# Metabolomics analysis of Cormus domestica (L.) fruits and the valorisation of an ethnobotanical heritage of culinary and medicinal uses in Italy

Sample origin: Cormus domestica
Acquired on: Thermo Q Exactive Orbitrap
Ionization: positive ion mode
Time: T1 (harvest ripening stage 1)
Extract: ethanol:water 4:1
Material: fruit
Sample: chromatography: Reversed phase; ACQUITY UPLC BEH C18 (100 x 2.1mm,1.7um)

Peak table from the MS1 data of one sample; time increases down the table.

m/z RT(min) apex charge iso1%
317.114 13.11 1.0e6 - -
177.980 13.12 7.7e6 - -
155.029 13.12 5.1e6 - -
318.909 13.12 3.8e6 - -
205.987 13.12 3.8e6 - -
127.034 13.12 3.7e6 - -
204.969 13.12 3.2e6 - -
286.882 13.12 2.9e6 - -
262.916 13.12 2.3e6 - -
320.905 13.12 2.0e6 - -
122.096 13.12 2.0e6 - -
118.964 13.12 1.7e6 - -
162.005 13.12 1.5e6 - -
124.972 13.12 1.2e6 - -
208.011 13.12 1.2e6 - -
186.981 13.12 1.1e6 - -
170.978 13.12 1.1e6 - -
643.526 13.12 9.3e6 1 47
122.975 13.12 6.1e6 - -
127.979 13.12 5.5e6 - -
159.982 13.12 3.3e6 - -
659.500 13.12 2.4e6 1 48
172.971 13.12 2.3e6 - -
259.066 13.12 1.9e6 - -
149.018 13.12 1.7e6 - -
288.879 13.12 1.6e6 - -
290.878 13.12 1.1e6 - -
519.474 13.13 1.4e6 1 38
160.990 13.13 1.1e6 - -
176.988 13.13 1.1e6 - -
149.023 13.13 2.8e6 - -
436.341 13.13 1.3e6 - -
638.571 13.13 1.2e6 - -
141.050 13.14 4.8e6 - -
313.273 13.14 2.8e6 - -
659.557 13.14 1.0e6 1 60
192.008 13.15 4.0e6 - -
160.005 13.15 3.7e6 - -
130.963 13.15 2.1e6 - -
172.972 13.15 1.9e6 - -
